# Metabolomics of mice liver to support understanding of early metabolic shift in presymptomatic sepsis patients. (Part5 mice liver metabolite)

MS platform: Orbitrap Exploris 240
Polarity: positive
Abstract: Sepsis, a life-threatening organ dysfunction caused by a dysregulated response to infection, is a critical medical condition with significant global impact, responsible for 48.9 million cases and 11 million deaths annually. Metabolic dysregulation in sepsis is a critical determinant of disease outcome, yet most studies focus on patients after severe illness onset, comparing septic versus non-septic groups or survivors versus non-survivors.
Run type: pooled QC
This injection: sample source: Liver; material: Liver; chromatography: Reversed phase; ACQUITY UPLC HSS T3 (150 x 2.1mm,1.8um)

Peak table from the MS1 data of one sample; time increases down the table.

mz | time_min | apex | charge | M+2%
350.208 | 6.99 | 7.3e5 | - | -
827.435 | 6.99 | 6.7e5 | - | -
764.939 | 6.99 | 4.7e5 | - | -
765.168 | 6.99 | 3.9e5 | - | -
197.117 | 6.99 | 3.7e5 | - | -
842.443 | 6.99 | 2.9e5 | 3 | -
933.639 | 6.99 | 2.9e5 | - | -
698.015 | 6.99 | 2.3e5 | - | -
215.128 | 6.99 | 2.1e5 | - | -
281.196 | 6.99 | 1.6e5 | - | -
901.838 | 7.00 | 1.3e6 | - | -
902.201 | 7.00 | 1.3e6 | - | -
826.603 | 7.00 | 1.2e6 | 2 | -
708.874 | 7.00 | 1.2e6 | - | -
537.838 | 7.00 | 1.1e6 | 2 | -
763.710 | 7.00 | 1.1e6 | - | -
708.803 | 7.00 | 1.1e6 | - | -
618.098 | 7.00 | 1.1e6 | - | -
320.207 | 7.00 | 1.1e6 | - | -
618.888 | 7.00 | 1.0e6 | 2 | -
366.237 | 7.00 | 9.9e5 | - | -
827.268 | 7.00 | 9.6e5 | - | -
901.748 | 7.00 | 9.5e5 | - | -
709.089 | 7.00 | 9.0e5 | - | -
823.796 | 7.00 | 8.9e5 | 3 | -
709.017 | 7.00 | 8.3e5 | - | -
709.160 | 7.00 | 8.0e5 | - | -
763.787 | 7.00 | 6.7e5 | 1 | -
708.732 | 7.00 | 6.2e5 | - | -
767.473 | 7.00 | 6.1e5 | - | -
902.291 | 7.00 | 5.9e5 | - | -
767.626 | 7.00 | 5.4e5 | - | -
901.657 | 7.00 | 5.4e5 | - | -
765.016 | 7.00 | 5.3e5 | - | -
831.597 | 7.00 | 5.1e5 | - | -
826.520 | 7.00 | 5.1e5 | - | -
708.659 | 7.00 | 5.1e5 | - | -
828.763 | 7.00 | 4.7e5 | - | -
704.406 | 7.00 | 4.7e5 | - | -
828.849 | 7.00 | 4.6e5 | - | -
557.283 | 7.00 | 4.0e5 | 2 | -
767.549 | 7.00 | 3.9e5 | - | -
765.093 | 7.00 | 3.9e5 | - | -
767.394 | 7.00 | 3.8e5 | - | -
765.246 | 7.00 | 3.5e5 | - | -
828.600 | 7.00 | 3.5e5 | - | -
213.160 | 7.00 | 3.4e5 | - | -
831.346 | 7.00 | 3.4e5 | - | -
618.167 | 7.00 | 2.8e5 | - | -
704.656 | 7.00 | 2.6e5 | - | -
712.727 | 7.00 | 2.5e5 | - | -
661.881 | 7.00 | 2.4e5 | - | -
506.296 | 7.00 | 2.2e5 | - | -
906.830 | 7.00 | 2.1e5 | - | -
907.014 | 7.00 | 2.0e5 | - | -
116.986 | 7.00 | 1.5e5 | - | -
119.959 | 7.00 | 1.2e5 | - | -
626.949 | 7.01 | 1.2e6 | 1 | -
423.275 | 7.01 | 8.0e5 | - | -
772.707 | 7.01 | 7.0e5 | - | -
772.457 | 7.01 | 7.0e5 | - | -
417.250 | 7.01 | 6.7e5 | - | -
227.212 | 7.01 | 6.5e5 | - | -
299.110 | 7.01 | 5.9e5 | - | -
763.862 | 7.01 | 4.7e5 | 1 | -
904.019 | 7.01 | 4.2e5 | - | -
772.206 | 7.01 | 3.8e5 | - | -
902.474 | 7.01 | 3.2e5 | - | -
753.404 | 7.01 | 2.9e5 | - | -
780.427 | 7.01 | 2.4e5 | - | -
903.745 | 7.01 | 2.3e5 | - | -
829.019 | 7.01 | 2.1e5 | - | -
796.918 | 7.01 | 1.9e5 | 2 | -
712.583 | 7.01 | 1.5e5 | - | -
627.550 | 7.02 | 1.3e6 | - | -
522.792 | 7.02 | 5.9e5 | 2 | -
627.751 | 7.02 | 5.3e5 | - | -
570.847 | 7.02 | 4.5e5 | - | -
747.420 | 7.02 | 4.2e5 | - | -
677.873 | 7.02 | 3.7e5 | - | -
789.182 | 7.02 | 3.4e5 | - | -
747.623 | 7.02 | 3.4e5 | - | -
522.625 | 7.02 | 3.1e5 | 3 | -
801.412 | 7.02 | 2.2e5 | - | -
797.663 | 7.02 | 2.2e5 | - | -
661.615 | 7.02 | 2.0e5 | - | -
747.020 | 7.02 | 1.4e5 | - | -
529.330 | 7.04 | 1.2e6 | 2 | -
786.939 | 7.04 | 9.8e5 | 1 | 21
641.586 | 7.04 | 5.2e5 | - | -
509.074 | 7.04 | 5.0e5 | - | -
509.274 | 7.04 | 4.4e5 | - | -
752.412 | 7.04 | 2.9e5 | 3 | -
486.771 | 7.04 | 2.8e5 | - | -
802.438 | 7.04 | 2.7e5 | 2 | -
525.463 | 7.04 | 2.1e5 | - | -
524.961 | 7.04 | 1.6e5 | - | -
792.932 | 7.04 | 1.6e5 | - | -
630.153 | 7.05 | 1.3e6 | - | -
630.354 | 7.05 | 8.5e5 | - | -
629.752 | 7.05 | 8.5e5 | 1 | -
445.288 | 7.05 | 7.8e5 | 2 | -
299.140 | 7.05 | 7.3e5 | - | -
525.128 | 7.05 | 4.6e5 | - | -
630.555 | 7.05 | 4.4e5 | - | -
525.295 | 7.05 | 4.3e5 | - | -
213.110 | 7.05 | 3.0e5 | - | -
793.420 | 7.05 | 2.9e5 | - | -
673.377 | 7.05 | 2.2e5 | - | -
441.308 | 7.05 | 1.9e5 | - | -
211.133 | 7.05 | 1.3e5 | - | -
203.121 | 7.06 | 6.6e5 | - | -
364.234 | 7.06 | 4.5e5 | - | -
790.449 | 7.06 | 3.3e5 | - | -
141.091 | 7.06 | 2.2e5 | - | -
158.118 | 7.06 | 2.1e5 | - | -
467.302 | 7.07 | 7.6e5 | - | -
708.360 | 7.07 | 5.8e5 | 3 | -
449.276 | 7.07 | 4.5e5 | - | -
697.415 | 7.07 | 4.2e5 | - | -
676.630 | 7.07 | 3.3e5 | 2 | -
453.344 | 7.07 | 3.2e5 | - | -
325.222 | 7.07 | 3.0e5 | - | -
378.239 | 7.07 | 2.3e5 | - | -
820.432 | 7.07 | 2.3e5 | - | -
707.888 | 7.07 | 1.8e5 | - | -
658.792 | 7.08 | 1.4e6 | - | -
311.142 | 7.08 | 1.2e6 | - | -
672.399 | 7.08 | 1.1e6 | - | -
398.209 | 7.08 | 7.5e5 | - | -
672.197 | 7.08 | 6.3e5 | - | -
828.231 | 7.08 | 5.2e5 | - | -
676.880 | 7.08 | 4.0e5 | 2 | -
867.463 | 7.08 | 4.0e5 | - | -
769.608 | 7.08 | 3.9e5 | - | -
836.467 | 7.08 | 3.2e5 | - | -
867.664 | 7.08 | 2.5e5 | - | -
708.140 | 7.08 | 2.3e5 | - | -
678.878 | 7.08 | 1.6e5 | - | -
840.245 | 7.09 | 1.3e6 | 2 | -
616.388 | 7.09 | 1.3e6 | 3 | -
633.232 | 7.09 | 1.3e6 | - | -
611.250 | 7.09 | 1.1e6 | - | -
770.426 | 7.09 | 8.5e5 | - | -
846.066 | 7.09 | 8.3e5 | - | -
770.336 | 7.09 | 8.2e5 | - | -
847.469 | 7.09 | 8.1e5 | - | -
839.994 | 7.09 | 8.1e5 | 1 | -
672.598 | 7.09 | 7.8e5 | - | -
770.791 | 7.09 | 7.8e5 | - | -
770.609 | 7.09 | 7.5e5 | - | -
489.315 | 7.09 | 7.5e5 | - | -
770.699 | 7.09 | 7.4e5 | - | -
506.830 | 7.09 | 7.4e5 | - | -
769.518 | 7.09 | 6.8e5 | - | -
769.243 | 7.09 | 6.8e5 | - | -
769.060 | 7.09 | 6.7e5 | - | -
706.392 | 7.09 | 6.6e5 | 1 | -
870.467 | 7.09 | 6.6e5 | - | -
845.866 | 7.09 | 6.2e5 | 2 | -
870.668 | 7.09 | 6.1e5 | - | -
672.799 | 7.09 | 6.0e5 | - | -
770.244 | 7.09 | 5.8e5 | - | -
846.267 | 7.09 | 5.7e5 | - | -
769.152 | 7.09 | 5.7e5 | - | -
847.268 | 7.09 | 5.4e5 | - | -
769.426 | 7.09 | 5.2e5 | - | -
770.972 | 7.09 | 4.6e5 | - | -
706.142 | 7.09 | 4.5e5 | 3 | -
706.308 | 7.09 | 4.4e5 | - | -
768.967 | 7.09 | 4.2e5 | - | -
846.463 | 7.09 | 3.7e5 | - | -
756.419 | 7.09 | 3.6e5 | - | -
847.668 | 7.09 | 3.5e5 | - | -
939.962 | 7.09 | 3.5e5 | - | -
770.884 | 7.09 | 3.5e5 | - | -
654.731 | 7.09 | 3.3e5 | 3 | -
548.827 | 7.09 | 2.7e5 | - | -
835.713 | 7.09 | 2.6e5 | 2 | -
723.394 | 7.09 | 2.5e5 | - | -
163.977 | 7.09 | 2.3e5 | - | -
723.148 | 7.09 | 2.3e5 | - | -
705.307 | 7.09 | 2.3e5 | - | -
858.458 | 7.09 | 2.1e5 | - | -
125.096 | 7.09 | 1.9e5 | - | -
471.258 | 7.09 | 1.7e5 | - | -
123.080 | 7.09 | 1.5e5 | - | -
770.518 | 7.10 | 1.1e6 | - | -
845.965 | 7.10 | 9.5e5 | - | -
870.266 | 7.10 | 6.3e5 | - | -
88.021 | 7.10 | 6.2e5 | - | -
846.168 | 7.10 | 6.0e5 | - | -
847.368 | 7.10 | 5.8e5 | - | -
847.568 | 7.10 | 5.6e5 | - | -
621.060 | 7.10 | 5.4e5 | 3 | -
705.223 | 7.10 | 4.1e5 | - | -
771.153 | 7.10 | 4.0e5 | - | -
823.437 | 7.10 | 3.8e5 | 2 | -
86.096 | 7.10 | 3.6e5 | - | -
823.685 | 7.10 | 3.2e5 | - | -
706.225 | 7.10 | 3.2e5 | 3 | -
769.788 | 7.10 | 2.7e5 | - | -
856.456 | 7.10 | 2.7e5 | - | -
845.771 | 7.10 | 2.6e5 | - | -
812.946 | 7.10 | 2.1e5 | 2 | -
855.440 | 7.10 | 2.1e5 | - | -
719.052 | 7.10 | 1.9e5 | 3 | -
227.128 | 7.10 | 1.9e5 | - | -
88.968 | 7.10 | 1.7e5 | - | -
165.091 | 7.10 | 1.6e5 | - | -
196.170 | 7.10 | 1.3e5 | - | -
473.279 | 7.11 | 1.1e6 | - | -
566.299 | 7.11 | 8.8e5 | - | -
511.328 | 7.11 | 6.4e5 | - | -
285.131 | 7.11 | 4.5e5 | - | -
838.442 | 7.11 | 4.4e5 | - | -
709.435 | 7.11 | 2.3e5 | - | -
490.266 | 7.11 | 2.2e5 | - | -
941.300 | 7.11 | 2.0e5 | - | -
856.066 | 7.11 | 2.0e5 | - | -
861.310 | 7.12 | 1.3e6 | - | -
753.412 | 7.12 | 1.1e6 | 2 | -
533.341 | 7.12 | 8.1e5 | - | -
861.512 | 7.12 | 8.0e5 | - | -
615.510 | 7.12 | 7.4e5 | - | -
698.908 | 7.12 | 6.7e5 | 2 | -
860.710 | 7.12 | 6.2e5 | - | -
719.929 | 7.12 | 6.0e5 | 3 | -
861.712 | 7.12 | 5.9e5 | - | -
146.118 | 7.12 | 5.8e5 | - | -
615.224 | 7.12 | 5.7e5 | - | -
615.653 | 7.12 | 4.6e5 | - | -
280.238 | 7.12 | 4.6e5 | - | -
910.125 | 7.12 | 3.8e5 | - | -
113.060 | 7.12 | 3.3e5 | - | -
860.910 | 7.13 | 1.1e6 | - | -
717.427 | 7.13 | 1.1e6 | - | -
615.367 | 7.13 | 1.0e6 | - | -
758.107 | 7.13 | 9.0e5 | 3 | -
219.138 | 7.13 | 7.1e5 | - | -
720.096 | 7.13 | 7.0e5 | - | -
909.927 | 7.13 | 5.4e5 | - | -
757.941 | 7.13 | 5.2e5 | 3 | -
729.434 | 7.13 | 5.1e5 | - | -
909.727 | 7.13 | 4.8e5 | - | -
797.124 | 7.13 | 4.5e5 | - | -
615.081 | 7.13 | 3.3e5 | - | -
770.115 | 7.13 | 3.1e5 | - | -
875.459 | 7.13 | 1.9e5 | - | -
229.227 | 7.15 | 9.2e5 | - | -
555.355 | 7.15 | 5.9e5 | - | -
821.207 | 7.15 | 5.1e5 | 2 | -
229.143 | 7.15 | 4.6e5 | - | -
335.134 | 7.15 | 4.1e5 | - | -
752.187 | 7.15 | 3.7e5 | - | -
860.085 | 7.15 | 2.5e5 | - | -
90.977 | 7.15 | 1.9e5 | - | -
675.567 | 7.16 | 1.3e6 | - | -
675.367 | 7.16 | 7.7e5 | 2 | -
764.744 | 7.16 | 6.8e5 | - | -
69.045 | 7.16 | 6.0e5 | - | -
750.184 | 7.16 | 5.6e5 | - | -
88.076 | 7.16 | 4.1e5 | - | -
675.267 | 7.16 | 3.8e5 | - | -
860.462 | 7.16 | 3.3e5 | - | -
765.079 | 7.16 | 3.3e5 | - | -
697.896 | 7.16 | 3.0e5 | - | -
860.338 | 7.16 | 2.9e5 | - | -
766.412 | 7.16 | 2.2e5 | - | -
676.968 | 7.16 | 2.1e5 | - | -
750.295 | 7.17 | 1.2e6 | 3 | -
675.466 | 7.17 | 1.1e6 | - | -
675.667 | 7.17 | 9.7e5 | - | -
750.740 | 7.17 | 9.1e5 | - | -
764.856 | 7.17 | 7.8e5 | - | -
675.767 | 7.17 | 6.8e5 | - | -
844.207 | 7.17 | 6.8e5 | - | -
688.571 | 7.17 | 6.5e5 | - | -
750.853 | 7.17 | 5.7e5 | - | -
688.671 | 7.17 | 5.2e5 | - | -
843.955 | 7.17 | 5.1e5 | 2 | -
332.197 | 7.17 | 5.0e5 | - | -
577.367 | 7.17 | 4.9e5 | - | -
688.272 | 7.17 | 4.5e5 | - | -
805.931 | 7.17 | 4.5e5 | 2 | -
865.807 | 7.17 | 4.4e5 | 3 | -
764.635 | 7.17 | 4.0e5 | 3 | -
223.130 | 7.17 | 2.9e5 | - | -
750.070 | 7.17 | 2.8e5 | - | -
163.075 | 7.17 | 2.1e5 | - | -
173.117 | 7.17 | 1.8e5 | - | -
81.070 | 7.17 | 1.8e5 | - | -
819.665 | 7.17 | 1.7e5 | - | -
699.981 | 7.17 | 1.6e5 | - | -
811.299 | 7.18 | 1.1e6 | 3 | -
811.801 | 7.18 | 1.0e6 | - | -
685.969 | 7.18 | 9.3e5 | - | -
688.471 | 7.18 | 8.4e5 | - | -
688.887 | 7.18 | 7.2e5 | 2 | -
716.721 | 7.18 | 6.9e5 | - | -
576.210 | 7.18 | 6.8e5 | - | -
685.252 | 7.18 | 6.4e5 | 1 | -
733.172 | 7.18 | 6.4e5 | - | -
378.239 | 7.18 | 6.3e5 | - | -
973.559 | 7.18 | 6.0e5 | - | -
716.611 | 7.18 | 5.8e5 | 3 | -
777.422 | 7.18 | 5.7e5 | - | -
844.330 | 7.18 | 5.7e5 | - | -
716.500 | 7.18 | 5.6e5 | 3 | -
806.186 | 7.18 | 5.4e5 | - | -
695.832 | 7.18 | 5.3e5 | - | -
227.175 | 7.18 | 5.0e5 | - | -
395.227 | 7.18 | 4.5e5 | - | -
811.131 | 7.18 | 4.4e5 | - | -
107.085 | 7.18 | 4.4e5 | - | -
824.694 | 7.18 | 4.2e5 | - | -
777.533 | 7.18 | 4.1e5 | - | -
724.398 | 7.18 | 4.0e5 | - | -
686.112 | 7.18 | 3.8e5 | - | -
702.381 | 7.18 | 3.7e5 | - | -
699.679 | 7.18 | 3.3e5 | - | -
645.050 | 7.18 | 3.2e5 | - | -
169.122 | 7.18 | 2.8e5 | - | -
861.163 | 7.18 | 2.3e5 | - | -
777.646 | 7.18 | 2.0e5 | - | -
111.092 | 7.18 | 1.6e5 | - | -
322.915 | 7.18 | 1.5e5 | - | -
696.390 | 7.19 | 9.1e5 | 2 | -
959.953 | 7.19 | 8.6e5 | - | -
958.950 | 7.19 | 7.1e5 | - | -
732.951 | 7.19 | 5.9e5 | 3 | -
756.751 | 7.19 | 5.9e5 | - | -
733.063 | 7.19 | 5.7e5 | 3 | -
698.412 | 7.19 | 5.4e5 | 3 | -
806.312 | 7.19 | 5.3e5 | - | -
808.450 | 7.19 | 5.0e5 | - | -
806.563 | 7.19 | 4.9e5 | - | -
803.291 | 7.19 | 4.4e5 | - | -
659.856 | 7.19 | 4.1e5 | - | -
695.975 | 7.19 | 3.9e5 | - | -
659.957 | 7.19 | 3.9e5 | - | -
782.787 | 7.19 | 3.8e5 | - | -
782.618 | 7.19 | 3.7e5 | - | -
803.627 | 7.19 | 3.2e5 | - | -
921.501 | 7.19 | 3.1e5 | - | -
824.443 | 7.19 | 2.8e5 | - | -
100.076 | 7.19 | 1.5e5 | - | -
672.784 | 7.20 | 1.1e6 | - | -
839.979 | 7.20 | 9.8e5 | 1 | -
672.183 | 7.20 | 9.5e5 | 1 | -
672.985 | 7.20 | 7.0e5 | - | -
560.654 | 7.20 | 4.6e5 | - | -
843.222 | 7.20 | 4.4e5 | - | -
560.821 | 7.20 | 3.6e5 | - | -
789.873 | 7.20 | 3.6e5 | - | -
789.761 | 7.20 | 2.9e5 | - | -
711.088 | 7.20 | 2.9e5 | - | -
693.387 | 7.20 | 2.6e5 | - | -
117.091 | 7.20 | 2.5e5 | - | -
686.591 | 7.21 | 8.1e5 | - | -
857.986 | 7.21 | 8.0e5 | 2 | -
858.236 | 7.21 | 7.5e5 | - | -
686.791 | 7.21 | 6.5e5 | - | -
629.366 | 7.21 | 6.4e5 | - | -
756.629 | 7.21 | 5.1e5 | - | -
686.992 | 7.21 | 4.2e5 | - | -
857.737 | 7.21 | 3.7e5 | - | -
711.189 | 7.21 | 3.5e5 | - | -
273.167 | 7.21 | 3.3e5 | - | -
226.141 | 7.21 | 1.6e5 | - | -
354.285 | 7.21 | 1.5e5 | - | -
236.907 | 7.21 | 1.4e5 | - | -
756.829 | 7.22 | 5.6e5 | - | -
830.050 | 7.22 | 5.3e5 | - | -
673.369 | 7.22 | 5.0e5 | - | -
749.424 | 7.22 | 4.5e5 | - | -
808.943 | 7.22 | 4.2e5 | 2 | -
809.114 | 7.22 | 4.2e5 | 3 | -
830.450 | 7.22 | 3.5e5 | - | -
898.496 | 7.22 | 2.9e5 | - | -
835.448 | 7.22 | 2.9e5 | - | -
825.466 | 7.22 | 2.6e5 | - | -
711.029 | 7.22 | 2.3e5 | - | -
211.133 | 7.22 | 2.0e5 | - | -
809.613 | 7.22 | 2.0e5 | - | -
207.159 | 7.22 | 2.0e5 | - | -
197.117 | 7.22 | 1.8e5 | - | -
827.645 | 7.23 | 6.6e5 | 1 | -
817.468 | 7.23 | 5.1e5 | 3 | -
830.250 | 7.23 | 4.6e5 | - | -
686.391 | 7.23 | 3.9e5 | - | -
72.081 | 7.23 | 1.3e5 | - | -
709.983 | 7.24 | 1.3e6 | - | -
710.127 | 7.24 | 1.2e6 | - | -
103.039 | 7.24 | 1.2e6 | - | -
199.094 | 7.24 | 1.2e6 | - | -
177.112 | 7.24 | 1.1e6 | - | -
155.047 | 7.24 | 1.1e6 | - | -
709.697 | 7.24 | 1.1e6 | - | -
332.197 | 7.24 | 8.5e5 | - | -
